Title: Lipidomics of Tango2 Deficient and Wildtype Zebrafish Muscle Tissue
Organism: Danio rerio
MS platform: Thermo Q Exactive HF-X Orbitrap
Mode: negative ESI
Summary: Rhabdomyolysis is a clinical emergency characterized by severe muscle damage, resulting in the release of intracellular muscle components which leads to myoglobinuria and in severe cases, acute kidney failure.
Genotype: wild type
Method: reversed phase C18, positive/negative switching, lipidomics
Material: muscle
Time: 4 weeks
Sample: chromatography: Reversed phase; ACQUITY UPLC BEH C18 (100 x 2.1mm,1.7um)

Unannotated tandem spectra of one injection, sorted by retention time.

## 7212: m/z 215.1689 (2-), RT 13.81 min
Mass,I(rel)
125.8725,100
194.9876,42
182.8596,38
157.8626,27
166.9924,26
159.0421,12
60.9471,11
128.9951,10
195.0064,8
126.8804,7
197.1191,6
153.1272,5
116.9946,5
215.1664,5
186.8969,5
231.1973,4
186.9986,4
122.8930,4
86.8612,4
59.0127,4
176.3156,4
67.2283,4

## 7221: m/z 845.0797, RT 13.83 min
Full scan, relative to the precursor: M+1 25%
Mass,I(rel)
215.9392,100
845.0694,27
679.4720,13
390.8177,11
300.1571,10
610.7539,9
211.9464,8

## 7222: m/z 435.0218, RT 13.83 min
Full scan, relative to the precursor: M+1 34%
Mass,I(rel)
435.0233,100
327.0046,2
347.0110,2
218.1643,2
415.0128,2
395.0015,1
218.1389,1
367.0182,1
354.9886,1
374.9882,1
335.0004,1
289.2241,1
232.0975,1
137.1044,1
370.1046,1

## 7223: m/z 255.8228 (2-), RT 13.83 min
Mass,I(rel)
219.8455,100
215.3268,4

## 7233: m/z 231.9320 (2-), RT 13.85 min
Mass,I(rel)
175.9414,100
99.9249,82
187.9416,62
115.9199,60
186.9342,45
116.9278,41
143.9514,37
100.9326,32
142.9434,29
129.9359,27
144.9225,22
127.8697,22
84.9378,20
147.9462,14
218.9240,12
113.9406,11
157.9310,10
159.8600,8
60.9427,7
85.9456,6
128.9281,6
141.9356,5

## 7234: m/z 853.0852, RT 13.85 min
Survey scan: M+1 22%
Mass,I(rel)
853.0821,100
60.9419,41
701.4321,38
709.1953,21
78.9921,21

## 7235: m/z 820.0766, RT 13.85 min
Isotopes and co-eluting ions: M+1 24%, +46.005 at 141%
Mass,I(rel)
215.0442,100
820.0734,56
215.0176,32
60.9478,17
60.9448,14
744.0554,9
188.9405,8
405.7049,8

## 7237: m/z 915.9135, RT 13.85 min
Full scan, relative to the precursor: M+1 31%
Mass,I(rel)
915.9094,100
703.1102,67
359.4018,53
661.5469,52
563.8398,50
168.9878,48
363.7303,44
78.9097,44

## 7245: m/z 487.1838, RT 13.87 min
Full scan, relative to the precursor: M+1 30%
Mass,I(rel)
259.1071,100
487.1838,85
73.0397,68
215.0577,21
215.0311,18
85.0396,9
173.0583,9
426.9941,5
60.9451,4
466.9912,4
447.0110,4
60.9480,4
322.9948,3

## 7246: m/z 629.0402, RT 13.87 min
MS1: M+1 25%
Mass,I(rel)
629.0396,100
219.1047,4
219.0788,3
500.4609,2
609.0366,1
475.2881,1

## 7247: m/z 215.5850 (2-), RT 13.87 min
Mass,I(rel)
125.8724,100
157.8627,30
194.9878,24
182.8595,19
166.9925,15
126.8808,9
219.1079,8
159.0422,7
195.0054,6
170.8701,6
116.9946,5
60.5887,5
128.9953,5
171.1026,4
219.0816,4
153.1284,4
186.9984,4
122.8938,3
61.9872,3
197.1185,3
125.0965,3

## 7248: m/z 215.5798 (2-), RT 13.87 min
Mass,I(rel)
125.8725,100
194.9879,30
157.8630,29
182.8587,19
219.0828,14
166.9921,14
126.8801,10
128.9949,10
195.0062,6
159.0423,6
197.1180,6
153.1275,5
60.5866,4
116.9950,4
227.8030,4
118.3538,3
62.2843,3
62.8368,3

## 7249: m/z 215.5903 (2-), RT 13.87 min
Mass,I(rel)
125.8724,100
157.8627,30
194.9875,22
182.8584,14
166.9926,11
219.0840,10
126.8803,6
195.0057,6
170.8706,5
60.5865,4
197.1184,4
128.9960,4
153.1282,4
159.0424,4
171.1023,3

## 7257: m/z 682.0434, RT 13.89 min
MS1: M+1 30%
Mass,I(rel)
453.0337,100
682.0441,41
213.0148,35
143.0110,19
650.0538,6
229.0075,4
352.0173,3

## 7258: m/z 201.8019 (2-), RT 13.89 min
Mass,I(rel)
164.8357,100
201.8019,88
166.8327,30
159.8932,8
219.8455,3

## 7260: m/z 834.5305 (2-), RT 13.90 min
Mass,I(rel)
217.5047,100
283.2647,97
152.9946,54
78.9578,38
60.6465,20
60.6494,19
375.7981,18
519.7994,16
605.6299,16
244.4615,16
425.8897,15
169.3466,15
84.1527,14
118.0792,14

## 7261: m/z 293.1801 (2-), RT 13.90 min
Mass,I(rel)
293.1798,100
96.9592,46
272.9977,7
252.9869,5
217.4986,4
217.4734,2
162.8394,2
92.9950,2
244.9838,2
264.9875,1

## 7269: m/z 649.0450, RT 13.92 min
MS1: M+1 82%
Mass,I(rel)
649.0463,100
435.0234,20
215.0758,13
215.0496,6
213.0155,3
580.0518,3
387.0259,3
60.9399,3
629.0338,2
521.0237,2
347.0122,2
367.0188,2
472.0339,1
263.0580,1
311.8759,1
156.0774,1

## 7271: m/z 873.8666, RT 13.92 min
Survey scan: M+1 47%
Mass,I(rel)
873.8650,100
702.7903,39
60.9386,36
60.9419,32
489.5437,19
182.1186,18
494.3473,17
331.2317,16

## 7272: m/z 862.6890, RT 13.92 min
Mass,I(rel)
709.1702,100
60.9483,83
213.0138,75
489.2490,31
558.8535,27
391.2400,25

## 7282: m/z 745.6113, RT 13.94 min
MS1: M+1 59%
Mass,I(rel)
60.9422,100
60.9390,90
281.2509,87
702.1486,74
683.5961,60
701.6813,57
289.1534,56
68.9393,47

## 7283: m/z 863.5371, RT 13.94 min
Mass,I(rel)
213.0145,100
60.9412,74
60.9442,70
702.1142,69
409.9131,37
110.0040,34
356.0332,32

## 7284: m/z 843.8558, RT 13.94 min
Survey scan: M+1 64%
Mass,I(rel)
843.8582,100
218.9929,56
489.7398,15

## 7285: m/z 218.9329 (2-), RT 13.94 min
Mass,I(rel)
174.9896,100
160.8413,97
199.0007,50
178.9931,48
198.9816,45
201.8339,39
170.9881,36
190.9929,26
61.9872,22
202.8865,20
172.8829,17
132.9894,17
175.0373,17
184.8762,14
199.0184,12
201.8792,11
159.8934,11
129.8658,10
158.8917,9
142.9930,9
142.8970,8
127.0729,8

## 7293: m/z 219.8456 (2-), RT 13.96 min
Mass,I(rel)
219.8455,100
160.8416,8
202.8871,2
215.7538,1
201.8353,1
215.7805,1
184.8766,1
201.8789,1
129.8665,1
174.8405,1

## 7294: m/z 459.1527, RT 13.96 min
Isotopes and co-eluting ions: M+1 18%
Mass,I(rel)
245.0910,100
459.1523,28
218.9109,5

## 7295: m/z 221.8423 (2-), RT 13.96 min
Mass,I(rel)
221.8425,100
162.8388,11
176.8368,8
203.8313,3
204.8836,1
118.8989,1
99.9246,1
121.0286,1
219.8454,1
186.8728,1
154.9916,1
203.8756,1
202.8879,1
200.9968,1
161.8937,1
60.9407,1
141.8668,1
177.9122,1
184.8768,1
60.9440,1
147.9017,1
134.8933,1

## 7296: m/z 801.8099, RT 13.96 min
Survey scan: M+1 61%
Mass,I(rel)
801.8018,100
60.9416,62
301.7055,38
701.8967,34
576.3409,31
551.0671,31
77.9731,29
60.9451,24
63.9012,23
92.9779,21

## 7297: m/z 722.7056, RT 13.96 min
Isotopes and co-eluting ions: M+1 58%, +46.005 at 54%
Mass,I(rel)
701.9330,100
60.9380,92
301.7104,91
60.9409,83
323.2975,78
429.3167,67
408.3872,67
470.5211,64
422.4007,60
394.4061,60
685.0659,59
277.2171,56

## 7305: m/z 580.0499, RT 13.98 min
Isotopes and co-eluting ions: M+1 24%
Mass,I(rel)
580.0505,100
367.0355,8
218.1168,4
560.0439,2
559.0339,2
491.0472,1
207.9585,1
347.0310,1
367.7235,1
227.8804,1
294.2281,1
116.0841,1
79.8896,1
56.0082,1
53.9010,1

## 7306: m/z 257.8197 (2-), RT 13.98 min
Mass,I(rel)
221.8424,100
219.8455,48
257.8198,3

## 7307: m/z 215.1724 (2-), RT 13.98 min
Mass,I(rel)
125.8725,100
182.8598,54
194.9875,42
157.8623,29
166.9925,28
159.0422,11
128.9953,11
195.0071,10
116.9953,10
153.1283,7
219.1012,7
219.0680,6
197.1187,6
126.8811,5
170.8703,5
186.9991,4
60.9435,4
186.8983,4
171.1018,4
59.0128,4
170.9438,4
127.8694,4

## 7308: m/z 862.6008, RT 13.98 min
Mass,I(rel)
709.1772,100
213.0152,68
709.3126,59
60.9468,50
60.9499,41
112.8943,30
100.9545,28
239.9726,28

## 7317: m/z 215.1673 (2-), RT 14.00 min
Mass,I(rel)
125.8725,100
194.9875,50
182.8593,44
157.8628,26
166.9925,25
218.1577,19
128.9952,14
159.0425,12
195.0066,9
126.8805,8
164.9959,7
215.1658,7
60.6185,6
167.0101,6
116.9952,6
170.8699,5
127.8698,4
59.0128,4
186.8969,4
78.9178,4
186.9994,4
132.2230,4

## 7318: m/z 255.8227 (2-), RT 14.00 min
Mass,I(rel)
219.8455,100

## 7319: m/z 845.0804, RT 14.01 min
Mass,I(rel)
301.7094,100
60.9476,100
708.8887,86
708.7570,54
617.5480,44

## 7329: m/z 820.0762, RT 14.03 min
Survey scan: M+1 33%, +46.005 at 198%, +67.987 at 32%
Mass,I(rel)
820.0672,100
218.6779,94
120.2599,21
668.3316,19
76.3999,18
241.6577,18
245.0509,17

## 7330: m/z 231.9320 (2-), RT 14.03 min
Mass,I(rel)
175.9416,100
99.9249,91
187.9416,66
115.9199,61
186.9340,56
143.9516,51
116.9277,48
129.9356,37
142.9434,33
100.9326,32
127.8697,28
144.9228,28
84.9378,22
157.9310,12
147.9465,11
218.9241,9
113.9406,9
85.9459,7
60.9430,7
159.8600,7
141.9357,6
128.9277,6

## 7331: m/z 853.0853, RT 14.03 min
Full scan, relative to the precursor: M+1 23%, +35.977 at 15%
Mass,I(rel)
215.9399,100
853.0817,59
213.0143,12
790.5635,9
306.9080,9

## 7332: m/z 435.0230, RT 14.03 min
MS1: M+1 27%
Mass,I(rel)
435.0235,100
415.0168,3
327.0094,3
347.0122,3
60.9423,1
367.0177,1
394.9979,1
233.0078,1
374.9865,1
182.1349,1

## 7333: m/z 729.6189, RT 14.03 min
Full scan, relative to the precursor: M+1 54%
Mass,I(rel)
60.9386,100
301.7097,93
702.1947,84
411.9905,47

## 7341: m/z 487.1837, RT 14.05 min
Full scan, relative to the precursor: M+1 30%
Mass,I(rel)
259.1067,100
73.0397,68
487.1831,60
215.0351,27
215.0616,15
85.0397,8
173.0582,8
60.9466,6
426.9900,4
302.9862,4
446.9958,3

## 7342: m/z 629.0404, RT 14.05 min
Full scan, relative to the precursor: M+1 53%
Mass,I(rel)
629.0396,100
219.1058,4
219.0796,3
481.0091,2
609.0274,2
367.7848,1

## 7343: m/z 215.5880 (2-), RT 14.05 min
Mass,I(rel)
125.8725,100
157.8625,27
194.9874,19
166.9927,12
182.8593,12
219.0979,10
126.8805,6
128.9951,6
153.1280,5
195.0065,4
159.0428,3
61.9874,3
60.5878,3
170.8707,3

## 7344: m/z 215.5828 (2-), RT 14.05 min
Mass,I(rel)
125.8724,100
157.8624,30
194.9874,25
166.9927,16
182.8600,13
60.8564,8
126.8800,6
159.0420,5
153.1284,5
195.9908,5
195.0054,4
61.9873,4
128.9951,4
171.1026,3
153.0918,3
116.9955,3

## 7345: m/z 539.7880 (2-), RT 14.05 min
Mass,I(rel)
215.3071,100
146.9382,50
280.8709,29
174.8786,29
215.3324,27
102.9479,25
190.9284,24
187.9416,22
236.8784,21
60.8543,19
218.8688,16
62.1061,11
520.0195,11
203.1007,11
198.0212,10
353.1818,9
217.8145,9
472.9709,9
62.0559,9
103.9195,9
290.8697,9
63.8425,8

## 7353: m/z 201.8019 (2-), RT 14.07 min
Mass,I(rel)
164.8357,100
201.8019,86
166.8327,30
159.8933,14

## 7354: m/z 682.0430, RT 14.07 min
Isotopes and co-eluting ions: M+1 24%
Mass,I(rel)
453.0342,100
682.0443,47
213.0142,33
143.0105,19
650.0590,10
239.0110,4

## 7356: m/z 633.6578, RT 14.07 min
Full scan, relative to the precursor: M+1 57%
Mass,I(rel)
633.6568,100
215.0390,39
215.0034,21
60.9431,13
215.0694,8
214.9472,7
214.9762,7
215.1267,7
333.8336,6
339.1519,5
239.0141,5
297.0998,5

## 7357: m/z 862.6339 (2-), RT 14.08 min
Mass,I(rel)
60.9381,100
435.0209,83
702.7919,82
103.5905,74
213.0144,70
105.3538,63
114.4062,62
75.6168,61
204.3156,61
64.5593,61
87.6291,60
142.1134,60
147.7979,60

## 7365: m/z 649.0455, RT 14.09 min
Mass,I(rel)
649.0461,100
435.0231,21
629.0378,3
60.9488,3
213.0143,3
387.0244,3
580.0529,3
347.0109,2
521.0181,2
327.0066,2
367.0159,1
60.9454,1
55.9025,1
275.8044,1

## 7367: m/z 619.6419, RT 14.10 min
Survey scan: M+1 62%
Mass,I(rel)
619.6415,100
60.9450,6
301.7106,5
60.9418,4
262.3169,3
99.0674,3
96.9977,3

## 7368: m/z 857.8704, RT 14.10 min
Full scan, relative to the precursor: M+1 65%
Mass,I(rel)
857.8761,100
711.0430,70
60.9477,27
60.9508,26
284.7265,18
581.3716,18
517.8859,18

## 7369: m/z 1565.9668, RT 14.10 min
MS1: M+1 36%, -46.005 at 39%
Mass,I(rel)
711.0842,100
711.2263,80
157.1516,50
1161.6707,50
194.3650,43
735.7098,43
109.7867,41
262.0220,41
164.5023,41

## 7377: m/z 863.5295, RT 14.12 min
Mass,I(rel)
213.0153,100
702.2635,77
435.0211,55
60.9418,51
731.8720,45
60.9447,41
100.9087,40
363.9539,36

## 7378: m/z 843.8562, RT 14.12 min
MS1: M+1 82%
Mass,I(rel)
843.8533,100
60.9398,28
702.4528,20
702.3204,17
233.2827,14
77.9927,13
184.7969,12

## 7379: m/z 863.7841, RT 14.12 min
Mass,I(rel)
219.0087,100
213.0144,32
584.7018,28
507.4792,25
186.0431,24
500.5260,23
799.8786,23
136.1056,23
276.7964,22
553.7112,21
258.8801,21

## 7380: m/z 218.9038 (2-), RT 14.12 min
Mass,I(rel)
215.9668,100
174.9897,93
160.8413,65
199.0009,55
198.9811,51
178.9930,47
170.9875,36
190.9928,32
201.8351,30
154.9921,25
60.7603,24
175.0374,22
61.9872,20
184.8767,19
132.9901,16
199.0188,14
202.8867,14
142.9926,13
142.8984,11
81.6482,11
195.7118,10
222.9239,10

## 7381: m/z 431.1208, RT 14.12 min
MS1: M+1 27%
Mass,I(rel)
231.0750,100
199.0373,62
173.0579,39
431.1154,19
215.9678,19
411.0012,13
390.9912,11
215.9419,6
350.9868,6
231.0096,4
370.9971,4
187.0966,4
171.0553,4
57.0084,4
143.0497,4

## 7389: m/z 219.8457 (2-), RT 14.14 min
Mass,I(rel)
219.8455,100
160.8416,9
215.7764,3
202.8871,1
201.8346,1
201.8794,1
184.8761,1
159.8933,1
129.8663,1
60.7826,1
215.7512,1
143.8982,1
